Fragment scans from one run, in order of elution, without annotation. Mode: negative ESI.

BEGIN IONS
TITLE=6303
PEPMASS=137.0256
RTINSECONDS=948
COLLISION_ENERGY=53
53.3733 161
58.3360 149
66.8920 142
92.4305 185
93.0352 999
END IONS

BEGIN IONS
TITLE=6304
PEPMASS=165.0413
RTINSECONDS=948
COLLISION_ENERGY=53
75.0093 999
75.9925 749
91.9759 969
96.9613 954
139.0428 800
END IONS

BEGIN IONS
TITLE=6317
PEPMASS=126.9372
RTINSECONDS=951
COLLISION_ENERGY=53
52.8166 380
76.7244 439
82.9465 999
86.8483 398
END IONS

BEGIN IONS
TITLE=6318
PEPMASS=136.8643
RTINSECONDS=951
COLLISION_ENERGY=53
81.2981 230
89.8401 241
93.0355 999
104.5990 229
132.0666 241
136.8641 672
END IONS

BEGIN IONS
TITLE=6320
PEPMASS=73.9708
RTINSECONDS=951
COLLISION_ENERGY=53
50.0514 697
50.9269 772
52.4228 725
54.6572 706
54.9771 707
54.9799 652
55.7475 741
56.6027 652
60.3598 684
64.6218 668
65.5496 712
65.8534 778
67.9093 705
73.9708 999
END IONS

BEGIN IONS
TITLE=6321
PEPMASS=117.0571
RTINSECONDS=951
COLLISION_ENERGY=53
64.0011 254
71.0499 344
73.0297 644
99.9266 999
117.0568 326
END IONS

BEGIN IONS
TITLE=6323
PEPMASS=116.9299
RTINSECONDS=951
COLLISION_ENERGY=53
71.0501 235
73.0297 329
99.9269 999
116.9300 640
END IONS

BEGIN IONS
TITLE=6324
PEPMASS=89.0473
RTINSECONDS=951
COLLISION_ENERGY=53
71.0139 999
87.0093 718
END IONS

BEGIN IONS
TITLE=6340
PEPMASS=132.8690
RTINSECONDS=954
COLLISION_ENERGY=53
56.9331 124
87.9805 158
91.9760 167
132.8693 999
END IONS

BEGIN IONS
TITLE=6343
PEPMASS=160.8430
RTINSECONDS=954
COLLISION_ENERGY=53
59.0135 774
73.0299 987
132.9830 843
160.8433 999
END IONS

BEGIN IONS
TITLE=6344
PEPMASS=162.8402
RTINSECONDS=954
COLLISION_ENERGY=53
51.8830 771
52.3161 821
54.6671 727
62.2884 738
70.3469 903
74.1846 871
115.5865 999
131.2829 893
143.0385 832
END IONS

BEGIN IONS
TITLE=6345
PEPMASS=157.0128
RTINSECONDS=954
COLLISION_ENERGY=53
56.9013 163
59.1155 213
73.6961 188
89.0251 999
110.9147 191
128.6212 218
END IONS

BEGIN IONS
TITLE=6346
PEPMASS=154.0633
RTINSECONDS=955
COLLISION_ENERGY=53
56.6217 341
69.8697 396
86.8604 353
93.0468 979
95.5557 359
118.7344 446
135.1198 360
154.0636 999
END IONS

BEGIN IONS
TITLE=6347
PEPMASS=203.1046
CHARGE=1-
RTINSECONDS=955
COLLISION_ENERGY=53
51.8389 572
52.3749 673
56.3991 672
59.6906 653
72.9871 691
84.3400 705
100.8407 676
104.2204 676
110.7919 678
129.0061 915
203.1044 999
END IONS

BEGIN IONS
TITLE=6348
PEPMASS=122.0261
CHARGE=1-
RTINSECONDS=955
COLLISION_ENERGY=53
61.9882 859
67.2798 759
75.4657 671
82.3006 751
94.0308 999
122.0265 879
END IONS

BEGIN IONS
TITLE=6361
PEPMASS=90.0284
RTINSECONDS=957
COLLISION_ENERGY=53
60.9612 39
71.2362 35
82.7171 44
84.4940 37
90.0285 999
END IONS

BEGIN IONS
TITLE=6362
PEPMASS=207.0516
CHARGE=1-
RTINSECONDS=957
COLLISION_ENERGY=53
109.6864 830
143.5303 760
164.4031 692
173.5630 857
177.7810 682
190.6495 999
END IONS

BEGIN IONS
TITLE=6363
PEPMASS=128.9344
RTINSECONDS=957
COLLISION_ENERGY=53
52.7073 877
77.2881 872
84.9443 999
88.1005 883
88.6605 926
109.5865 992
END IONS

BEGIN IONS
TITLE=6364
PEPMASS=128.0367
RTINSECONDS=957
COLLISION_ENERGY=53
57.9981 662
89.9777 680
99.0473 757
128.0368 999
END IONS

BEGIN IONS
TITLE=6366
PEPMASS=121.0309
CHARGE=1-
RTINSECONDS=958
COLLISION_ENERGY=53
50.3318 215
61.9981 214
121.0310 999
END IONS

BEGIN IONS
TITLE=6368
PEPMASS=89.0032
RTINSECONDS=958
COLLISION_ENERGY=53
71.0140 999
87.0092 672
END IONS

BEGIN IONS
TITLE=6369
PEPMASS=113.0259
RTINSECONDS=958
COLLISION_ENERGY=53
50.5572 90
63.6984 113
67.1112 94
68.9958 999
85.0297 123
85.9782 109
88.6630 104
END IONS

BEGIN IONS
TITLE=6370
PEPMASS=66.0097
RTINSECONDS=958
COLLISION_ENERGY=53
53.5985 77
55.8895 71
59.5941 75
63.8185 72
66.0097 999
END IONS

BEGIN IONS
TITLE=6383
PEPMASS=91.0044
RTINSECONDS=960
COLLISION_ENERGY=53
58.3404 890
67.0438 999
END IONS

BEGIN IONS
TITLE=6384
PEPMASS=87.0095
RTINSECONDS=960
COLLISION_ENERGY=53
51.9070 162
70.5504 181
73.7514 161
74.8589 197
84.6435 198
87.0093 999
END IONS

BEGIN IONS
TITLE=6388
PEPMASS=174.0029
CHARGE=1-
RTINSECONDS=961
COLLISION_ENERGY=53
61.9883 999
91.9766 89
116.9670 97
150.1416 99
152.9648 100
END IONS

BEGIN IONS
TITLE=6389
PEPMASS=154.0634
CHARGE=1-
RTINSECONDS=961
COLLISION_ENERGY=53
67.0300 420
93.0466 574
94.0502 999
138.0404 702
END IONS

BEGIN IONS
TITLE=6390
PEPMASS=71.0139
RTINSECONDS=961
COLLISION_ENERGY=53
61.5758 549
71.0140 999
END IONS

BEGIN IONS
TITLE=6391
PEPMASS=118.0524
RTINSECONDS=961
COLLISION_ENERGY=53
61.9842 764
74.0249 999
77.0785 884
86.9210 865
END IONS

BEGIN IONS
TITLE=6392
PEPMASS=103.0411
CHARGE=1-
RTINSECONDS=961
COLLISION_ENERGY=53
58.6884 789
71.6038 737
91.9742 825
97.1976 999
END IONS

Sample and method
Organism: Rattus norvegicus
Mass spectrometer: Thermo Q Exactive Orbitrap
Study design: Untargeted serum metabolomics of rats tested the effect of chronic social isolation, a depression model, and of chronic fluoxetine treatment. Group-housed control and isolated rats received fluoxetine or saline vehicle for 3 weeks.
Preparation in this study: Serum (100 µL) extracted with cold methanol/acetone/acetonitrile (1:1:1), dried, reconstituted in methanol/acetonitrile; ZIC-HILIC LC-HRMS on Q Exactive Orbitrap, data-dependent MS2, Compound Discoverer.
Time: 3 weeks treatment
Health: control (group housed)
Material: serum
Treatment: vehicle (saline)
Data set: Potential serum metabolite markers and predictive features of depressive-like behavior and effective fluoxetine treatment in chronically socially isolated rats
